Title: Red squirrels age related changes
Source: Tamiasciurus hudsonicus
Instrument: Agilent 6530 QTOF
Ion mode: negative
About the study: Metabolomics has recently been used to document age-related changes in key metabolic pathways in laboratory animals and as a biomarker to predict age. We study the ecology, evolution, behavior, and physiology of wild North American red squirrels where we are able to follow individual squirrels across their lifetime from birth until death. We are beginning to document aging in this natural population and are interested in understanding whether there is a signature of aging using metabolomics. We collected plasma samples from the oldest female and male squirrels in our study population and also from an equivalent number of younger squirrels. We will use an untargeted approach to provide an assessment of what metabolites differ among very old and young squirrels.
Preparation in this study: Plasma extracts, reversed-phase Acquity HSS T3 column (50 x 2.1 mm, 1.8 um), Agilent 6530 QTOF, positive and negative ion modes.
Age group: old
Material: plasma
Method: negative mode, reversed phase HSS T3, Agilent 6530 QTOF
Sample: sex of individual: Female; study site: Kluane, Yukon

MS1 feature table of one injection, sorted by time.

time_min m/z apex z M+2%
21.42 207.836 1.5e3 - -
21.42 317.213 1.2e3 - -
21.42 417.230 5.5e3 - -
21.42 201.889 1.3e3 - -
21.43 485.259 6.2e3 - -
21.45 593.370 4.7e3 1 17
21.45 269.212 3.5e3 1 -
21.46 486.263 2.0e3 - -
21.46 287.610 1.2e3 - -
21.47 524.299 2.4e3 1 -
21.47 339.214 2.2e3 - -
21.47 584.298 1.2e3 - -
21.47 378.262 1.3e3 - -
21.48 584.305 1.2e3 - -
21.48 471.243 1.2e3 - -
21.52 637.358 2.4e3 - -
21.52 491.208 1.5e3 1 -
21.52 378.269 1.3e3 - -
21.52 287.613 1.3e3 - -
21.53 283.228 1.4e3 - -
21.54 387.239 1.9e3 1 -
21.54 469.362 1.3e3 - -
21.55 276.160 3.4e3 - -
21.55 417.230 2.9e3 1 -
21.55 102.954 2.7e3 - -
21.55 383.187 1.2e3 - -
21.55 233.861 1.2e3 - -
21.56 315.197 7.6e3 1 -
21.56 775.389 2.2e3 1 19
21.57 269.212 3.8e3 1 -
21.57 410.194 1.4e3 2 -
21.57 343.248 1.4e3 - -
21.58 331.205 2.3e3 1 -
21.58 136.892 2.0e3 1 -
21.59 363.216 4.2e3 1 -
21.59 243.196 3.6e3 1 -
21.59 331.202 2.6e3 1 -
21.59 477.320 1.5e3 1 -
21.60 465.272 1.7e3 - -
21.61 329.189 1.3e3 - -
21.62 163.897 3.1e3 - -
21.63 119.908 2.5e3 - -
21.64 580.288 3.4e3 1 -
21.64 129.937 2.3e3 - -
21.64 523.328 1.5e3 - -
21.64 132.942 1.4e3 - -
21.64 146.926 1.4e3 - -
21.64 584.232 1.2e3 - -
21.65 502.271 7.3e3 1 39
21.65 525.343 5.9e3 1 -
21.65 529.245 3.4e3 - -
21.65 173.926 2.5e3 - -
21.65 515.312 2.2e3 - -
21.65 242.944 2.1e3 - -
21.65 570.258 1.4e3 1 45
21.65 455.244 1.3e3 - -
21.66 484.305 2.8e3 - -
21.66 485.286 1.3e3 - -
21.66 279.866 1.2e3 - -
21.67 526.343 2.0e3 - -
21.67 474.268 1.4e3 - -
21.67 475.290 1.9e3 1 -
21.68 576.287 1.9e3 1 -
21.68 349.238 1.8e3 - -
21.68 654.305 1.2e3 - -
21.69 293.212 7.4e3 - -
21.69 317.211 1.6e3 - -
21.70 375.239 5.5e3 - -
21.70 395.173 1.3e3 - -
21.71 552.287 1.9e3 - -
21.71 391.166 1.3e3 - -
21.72 545.239 5.0e3 1 10
21.72 804.541 2.3e3 1 -
21.72 269.211 2.3e3 - -
21.72 394.146 1.3e3 - -
21.72 498.262 5.9e3 1 7
21.72 606.303 4.7e3 1 -
21.72 359.222 4.5e3 1 -
21.72 277.145 3.2e3 1 -
21.72 481.282 2.4e3 - -
21.72 596.275 1.9e3 - -
21.72 610.245 1.4e3 1 -
21.73 457.272 4.2e3 1 -
21.73 381.174 2.2e3 - -
21.75 401.233 1.9e3 1 -
21.76 131.046 1.2e3 - -
21.77 450.263 2.8e3 - -
21.77 417.228 1.8e3 1 -
21.77 365.138 1.3e3 - -
21.77 299.224 3.9e3 - -
21.77 379.257 1.5e3 - -
21.77 407.279 1.3e3 - -
21.78 132.941 1.5e3 - -
21.78 321.229 1.3e3 - -
21.78 118.927 1.2e3 - -
21.79 192.928 1.2e3 - -
21.80 437.290 1.9e3 1 -
21.80 459.273 1.8e3 1 -
21.81 427.262 2.7e3 - -
21.81 365.143 1.4e3 - -
21.82 381.256 1.4e3 - -
21.82 387.216 6.9e3 1 -
21.82 355.204 5.9e3 1 38
21.82 446.229 4.7e3 1 -
21.82 377.187 3.0e3 - -
21.82 478.167 2.3e3 1 29
21.82 436.201 2.3e3 1 -
21.82 420.106 1.7e3 - -
21.82 623.375 1.4e3 - -
21.82 514.216 1.3e3 - -
21.83 654.304 4.8e3 1 15
21.83 919.558 2.3e3 1 -
21.83 402.152 2.1e3 - -
21.83 117.929 2.0e3 - -
21.83 860.545 1.9e3 - -
21.83 644.276 1.9e3 - -
21.83 658.249 1.6e3 - -
21.83 301.205 1.4e3 - -
21.83 722.294 1.2e3 1 -
21.84 318.070 7.6e3 - -
21.84 465.319 4.7e3 - -
21.84 337.238 4.6e3 1 -
21.84 483.288 3.9e3 - -
21.84 335.148 3.9e3 - -
21.84 245.175 3.6e3 - -
21.84 329.125 3.5e3 - -
21.84 421.329 3.3e3 1 -
21.84 320.069 3.1e3 - -
21.84 550.313 2.8e3 - -
21.84 489.313 2.5e3 - -
21.84 740.480 2.0e3 - -
21.84 403.142 1.8e3 - -
21.84 551.306 1.7e3 - -
21.84 327.044 1.4e3 - -
21.84 325.115 1.3e3 - -
21.84 557.312 1.2e3 - -
21.84 369.233 1.2e3 - -
21.84 399.349 1.2e3 - -
21.85 134.893 4.2e3 - -
21.85 257.129 2.7e3 - -
21.85 556.322 1.7e3 - -
21.85 716.488 1.4e3 1 -
21.86 328.099 5.3e3 - -
21.86 634.245 1.9e3 1 -
21.86 895.560 1.5e3 1 -
21.86 283.233 1.4e3 - -
21.87 397.180 7.6e3 1 -
21.87 429.194 6.7e3 1 -
21.87 630.302 5.6e3 1 13
21.87 399.186 3.0e3 - -
21.87 878.520 2.8e3 1 27
21.87 284.224 2.4e3 - -
21.87 620.280 2.1e3 - -
21.87 58.998 1.7e3 - -
21.87 723.420 1.6e3 - -
21.87 698.293 1.5e3 - -
21.87 516.288 3.2e3 1 41
21.87 285.242 2.8e3 1 -
21.87 594.303 1.5e3 - -
21.87 595.294 1.4e3 - -
21.87 431.226 1.4e3 - -
21.87 369.225 1.4e3 - -
21.87 814.553 1.3e3 1 -
21.88 365.231 4.0e3 1 -
21.88 854.523 4.0e3 1 -
21.88 429.299 3.7e3 1 -
21.88 243.196 3.3e3 - -
21.88 331.212 2.5e3 1 -
21.88 664.260 1.7e3 - -
21.88 449.153 1.5e3 1 -
21.88 433.219 1.3e3 - -
21.89 474.263 7.7e3 1 8
21.89 790.556 5.7e3 1 -
21.89 545.239 4.4e3 1 -
21.89 674.290 3.9e3 - -
21.89 598.267 2.1e3 - -
21.89 335.217 1.9e3 - -
21.89 455.247 1.8e3 - -
21.89 742.276 1.4e3 1 -
21.89 597.283 1.3e3 - -
21.89 788.542 1.2e3 - -
21.90 610.246 5.3e3 1 17
21.90 478.293 4.9e3 1 -
21.90 624.262 4.6e3 1 16
21.90 894.518 3.4e3 1 25
21.90 858.528 2.1e3 1 19
21.90 739.413 2.0e3 - -
21.90 668.273 1.6e3 - -
21.91 938.503 5.1e3 1 22
21.91 506.128 4.8e3 - -
21.91 928.477 2.9e3 1 56
21.91 417.222 1.8e3 - -
21.91 967.571 1.3e3 - -
21.92 540.037 3.4e3 - -
21.92 838.336 3.2e3 1 -
21.92 538.046 3.2e3 - -
21.92 845.374 3.0e3 1 -
21.92 475.132 2.6e3 - -
21.92 492.147 2.6e3 - -
21.92 505.073 2.4e3 - -
